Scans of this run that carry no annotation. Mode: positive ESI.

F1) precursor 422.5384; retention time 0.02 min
131.003   100, 149.012   54, 393.981   24, 415.968   25

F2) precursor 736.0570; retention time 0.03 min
115.036   11, 131.002   23, 149.012   21, 377.016   11, 622.029   35, 623.030   3, 644.012   100, 645.014   14

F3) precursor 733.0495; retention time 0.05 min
90.977   4, 115.036   11, 131.001   25, 149.013   12, 377.015   24, 602.031   4, 622.031   48, 623.029   4, 644.012   100, 645.020   9

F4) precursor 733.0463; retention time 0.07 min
115.036   12, 131.001   25, 149.012   8, 377.014   7, 386.022   7, 602.024   4, 622.031   52, 623.030   5, 644.010   100, 645.020   8

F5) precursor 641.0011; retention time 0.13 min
308.491   30, 602.025   100

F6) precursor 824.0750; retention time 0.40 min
203.053   100, 204.056   9, 205.068   15, 644.011   32, 645.012   6

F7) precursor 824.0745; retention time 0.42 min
203.052   100, 204.056   7, 205.068   15, 644.011   29, 645.014   5

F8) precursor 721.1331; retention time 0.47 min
83.085   6, 100.112   41, 101.116   6, 365.110   6, 540.007   4, 622.029   100, 623.029   15

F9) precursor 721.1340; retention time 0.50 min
100.112   47, 101.117   3, 365.103   4, 540.005   6, 622.028   100, 623.030   12, 624.031   5

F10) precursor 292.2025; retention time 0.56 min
72.081   6, 110.974   6, 116.987   5, 119.051   14, 147.045   100, 170.995   5, 177.006   6, 200.045   5, 204.105   33, 205.104   7, 218.120   6, 275.175   5

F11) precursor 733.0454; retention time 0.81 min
131.001   12, 203.051   7, 377.024   7, 602.017   6, 622.029   35, 623.029   6, 644.012   100, 645.006   14

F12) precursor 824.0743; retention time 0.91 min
203.053   100, 204.055   7, 205.068   13, 644.008   33, 645.018   7

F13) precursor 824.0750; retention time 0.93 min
203.053   100, 204.057   9, 205.069   15, 644.011   40, 645.016   4

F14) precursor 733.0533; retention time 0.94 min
115.036   9, 131.002   29, 149.012   5, 203.051   5, 377.022   11, 386.026   4, 602.031   5, 622.025   33, 623.034   8, 644.011   100, 645.009   12

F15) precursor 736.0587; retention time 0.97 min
115.036   12, 131.002   19, 149.012   9, 377.020   12, 602.014   4, 622.029   43, 623.030   5, 644.010   100, 645.013   9

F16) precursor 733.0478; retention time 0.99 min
115.037   6, 131.003   13, 149.012   10, 377.018   8, 602.030   5, 622.029   31, 623.030   5, 641.003   4, 644.012   100, 645.017   10

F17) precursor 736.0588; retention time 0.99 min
115.037   16, 131.001   17, 149.012   9, 151.011   3, 226.950   3, 365.117   3, 377.019   15, 602.021   7, 622.028   36, 623.028   8, 644.012   100, 645.016   16

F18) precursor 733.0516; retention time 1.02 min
115.039   9, 131.001   12, 149.013   10, 151.014   4, 167.023   4, 377.016   13, 602.027   7, 622.030   42, 623.030   5, 644.008   100, 645.020   6

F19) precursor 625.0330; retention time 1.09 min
477.990   4, 540.007   12, 558.017   4, 622.029   100, 623.032   18

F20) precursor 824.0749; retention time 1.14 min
146.060   3, 188.070   35, 189.075   4, 203.053   27, 205.067   4, 205.097   11, 622.028   100, 623.031   12, 644.008   10

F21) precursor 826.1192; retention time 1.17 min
188.071   33, 189.074   4, 203.053   23, 205.067   3, 205.097   13, 622.028   100, 623.034   14, 644.012   7

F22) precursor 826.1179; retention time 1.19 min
188.071   33, 189.074   5, 203.054   18, 205.097   13, 622.029   100, 623.029   14, 644.010   6

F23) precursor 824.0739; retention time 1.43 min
203.053   100, 204.058   8, 205.069   13, 209.081   4, 622.025   10, 644.009   38, 645.007   8

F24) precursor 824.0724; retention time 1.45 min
203.053   100, 204.057   7, 205.068   14, 622.021   7, 623.016   3, 644.009   54, 645.008   9

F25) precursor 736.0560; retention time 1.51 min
115.036   10, 131.002   21, 149.012   10, 167.024   3, 242.896   5, 377.019   12, 602.030   4, 622.028   42, 623.031   10, 624.044   4, 644.010   100, 645.013   17

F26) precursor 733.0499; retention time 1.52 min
115.037   12, 131.002   17, 149.012   13, 167.024   11, 377.015   16, 602.025   5, 622.029   62, 623.005   5, 644.010   100, 645.013   13

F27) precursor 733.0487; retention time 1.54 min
115.036   14, 131.002   22, 149.012   6, 377.017   11, 602.032   5, 622.028   36, 623.031   8, 644.012   100, 645.020   14

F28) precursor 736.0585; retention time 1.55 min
112.994   4, 115.036   8, 131.002   10, 149.010   13, 377.017   8, 602.017   5, 622.031   35, 623.034   10, 644.010   100, 645.019   14

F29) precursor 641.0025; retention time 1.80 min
602.020   100, 603.013   33

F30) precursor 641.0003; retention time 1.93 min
602.030   100

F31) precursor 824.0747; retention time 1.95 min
203.053   100, 205.069   14, 226.954   4, 644.009   36, 645.019   11

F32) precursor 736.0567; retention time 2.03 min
115.038   11, 131.002   17, 149.013   4, 377.021   7, 536.789   3, 622.028   33, 644.011   100, 645.015   12

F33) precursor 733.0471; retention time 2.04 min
115.037   15, 131.003   6, 149.012   16, 377.017   14, 602.018   4, 622.028   35, 623.026   7, 644.010   100, 645.021   16, 677.988   3, 697.982   4

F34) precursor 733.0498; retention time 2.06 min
115.037   6, 131.003   9, 149.012   10, 377.017   13, 622.029   31, 623.035   4, 644.011   100, 645.010   7

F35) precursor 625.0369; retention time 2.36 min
477.990   4, 540.007   11, 558.017   4, 622.029   100, 623.032   18

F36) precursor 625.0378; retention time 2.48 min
477.990   4, 540.006   11, 558.017   4, 622.029   100, 623.031   18

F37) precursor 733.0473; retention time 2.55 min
115.036   6, 131.002   23, 149.011   8, 377.014   7, 386.023   4, 602.029   8, 622.027   29, 623.025   7, 644.010   100, 645.020   9

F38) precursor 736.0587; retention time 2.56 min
115.036   8, 131.001   24, 149.012   18, 167.020   4, 223.050   3, 377.012   12, 602.018   7, 622.029   52, 623.028   3, 644.011   100, 645.009   19

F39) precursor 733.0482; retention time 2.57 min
115.037   11, 131.003   30, 149.012   10, 167.019   3, 226.951   3, 377.024   7, 602.020   4, 621.975   4, 622.029   48, 623.042   5, 644.011   100, 645.014   13

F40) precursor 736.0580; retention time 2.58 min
115.036   12, 131.002   15, 149.011   8, 167.024   4, 377.017   12, 602.023   6, 622.026   35, 623.032   7, 644.010   100, 645.016   13

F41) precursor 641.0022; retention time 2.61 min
602.018   100, 622.039   33

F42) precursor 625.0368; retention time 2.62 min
477.990   4, 540.006   11, 558.017   4, 622.029   100, 623.032   17

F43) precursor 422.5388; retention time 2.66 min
110.074   13, 112.991   14, 131.001   100, 149.012   61, 331.962   13, 351.961   19, 393.974   14

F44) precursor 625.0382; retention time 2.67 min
477.990   4, 540.006   12, 558.018   4, 622.029   100, 623.032   18

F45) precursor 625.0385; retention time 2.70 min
477.989   4, 540.006   11, 558.017   4, 622.029   100, 623.032   18

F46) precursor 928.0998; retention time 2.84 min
185.042   15, 307.079   100, 308.082   13, 309.087   3

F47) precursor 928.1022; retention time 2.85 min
185.043   17, 307.080   100, 308.084   13

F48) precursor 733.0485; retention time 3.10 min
115.036   15, 131.002   51, 149.013   29, 158.967   6, 167.021   7, 223.052   6, 377.016   27, 540.004   6, 602.015   9, 622.028   72, 623.022   6, 641.002   6, 644.011   100, 645.014   7

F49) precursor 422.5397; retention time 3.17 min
98.977   14, 112.991   13, 131.002   100, 149.012   72, 167.025   23, 186.958   12, 267.944   14, 310.994   14, 393.973   19

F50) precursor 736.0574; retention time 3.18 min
115.037   8, 131.001   27, 149.013   13, 151.005   3, 167.023   7, 376.706   4, 377.015   14, 386.023   7, 397.024   3, 622.030   56, 623.036   8, 644.010   100, 645.016   17, 646.010   6

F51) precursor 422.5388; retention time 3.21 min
131.002   100, 149.012   42, 287.098   12, 305.155   12, 415.971   12

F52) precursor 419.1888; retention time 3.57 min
131.001   7, 149.012   2, 195.005   2, 273.131   5, 393.970   2, 419.189   100

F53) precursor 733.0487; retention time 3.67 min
115.036   13, 131.001   33, 149.014   17, 167.025   5, 377.014   25, 602.023   9, 622.030   64, 623.029   9, 644.010   100, 645.016   9

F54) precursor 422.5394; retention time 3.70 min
98.975   22, 112.993   14, 131.001   100, 149.011   39, 167.024   13, 203.053   14, 263.125   82

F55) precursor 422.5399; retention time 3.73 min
100.988   11, 112.992   17, 131.002   100, 149.014   64, 150.015   14, 337.159   11, 415.967   11

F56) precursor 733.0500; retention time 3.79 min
115.038   8, 131.002   32, 149.011   7, 377.017   28, 546.912   6, 602.031   5, 622.028   66, 623.036   15, 644.012   100, 645.009   7

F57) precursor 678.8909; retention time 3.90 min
70.065   5, 198.125   4, 209.093   7, 225.100   7, 226.084   7, 226.119   25, 243.111   16, 256.176   9, 323.134   11, 339.209   6, 340.163   100, 341.162   15, 355.249   5, 450.212   9, 467.258   8, 523.372   13, 551.365   38, 552.367   9

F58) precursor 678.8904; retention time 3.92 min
115.088   10, 209.091   7, 226.082   11, 226.119   26, 239.150   12, 243.108   21, 256.181   8, 323.134   13, 338.218   7, 339.203   8, 340.161   100, 341.164   16, 356.242   6, 450.228   7, 523.373   18, 524.374   7, 551.366   29, 552.369   15

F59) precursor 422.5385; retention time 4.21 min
98.975   23, 112.990   10, 131.001   100, 149.012   51, 167.022   12, 175.038   8, 252.933   8, 289.939   8, 331.210   9, 393.966   18

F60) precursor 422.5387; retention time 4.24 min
98.976   12, 112.992   11, 131.001   100, 132.995   11, 149.013   36, 213.042   11, 220.931   13, 289.939   12, 331.951   12, 332.959   14

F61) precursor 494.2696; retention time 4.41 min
491.266   5, 494.268   100

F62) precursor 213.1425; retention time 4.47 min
77.007   4, 84.961   8, 95.006   31, 108.046   4, 111.037   65, 112.039   6, 113.016   28, 127.032   26, 128.038   5, 129.048   100, 130.049   7, 131.027   15, 145.043   27, 179.101   6, 195.132   22, 197.112   7, 202.032   5, 213.142   18

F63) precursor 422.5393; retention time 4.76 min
86.975   13, 112.991   28, 131.002   100, 149.012   43, 167.022   16, 220.931   9

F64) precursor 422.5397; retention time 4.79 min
90.978   10, 98.976   11, 112.993   18, 131.001   100, 149.010   31, 243.943   8, 308.992   10, 313.204   8, 393.971   15

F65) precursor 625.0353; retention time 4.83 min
477.989   4, 540.006   10, 558.017   3, 622.029   100, 623.032   18

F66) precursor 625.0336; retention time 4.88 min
477.990   4, 540.006   12, 558.016   4, 622.029   100, 623.031   17

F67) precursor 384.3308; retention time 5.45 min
72.082   12, 81.071   5, 91.054   3, 95.086   7, 98.061   3, 107.086   3, 119.086   4, 121.100   4, 133.102   4, 147.118   4, 149.133   3, 231.211   3, 330.278   6, 348.290   100, 349.294   30, 350.298   4, 365.316   38, 366.320   11

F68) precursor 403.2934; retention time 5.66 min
164.988   10, 336.290   8, 383.325   5, 403.294   100

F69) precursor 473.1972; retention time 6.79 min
81.071   6, 95.086   7, 98.985   6, 105.070   3, 109.101   3, 121.101   3, 123.119   5, 133.101   4, 135.116   5, 136.932   3, 155.010   4, 228.980   3, 263.238   4, 306.280   27, 337.201   3, 337.274   100, 455.188   4, 473.195   12

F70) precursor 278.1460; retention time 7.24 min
67.051   4, 81.072   8, 83.087   4, 91.056   5, 95.085   12, 97.028   5, 98.975   9, 110.974   9, 112.992   14, 131.002   100, 132.004   7, 136.931   6, 149.012   50, 156.037   11, 167.022   23, 173.011   5, 177.009   6, 203.022   5

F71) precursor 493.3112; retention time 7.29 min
86.097   4, 104.109   13, 184.073   86, 478.323   5, 493.314   100

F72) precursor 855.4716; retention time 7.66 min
575.230   6, 683.354   5, 855.469   100

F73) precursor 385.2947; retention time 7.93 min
72.938   3, 109.104   3, 181.083   3, 324.327   20, 325.332   3, 385.292   100

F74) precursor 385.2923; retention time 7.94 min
297.278   11, 324.328   33, 325.332   7, 385.293   100

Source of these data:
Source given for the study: food metagenome
Mass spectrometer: maXis
Method: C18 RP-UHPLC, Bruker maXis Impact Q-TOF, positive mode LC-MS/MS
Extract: ethanol
Material: food and beverage
Data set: Global Foodomics dataset 3500
MassIVE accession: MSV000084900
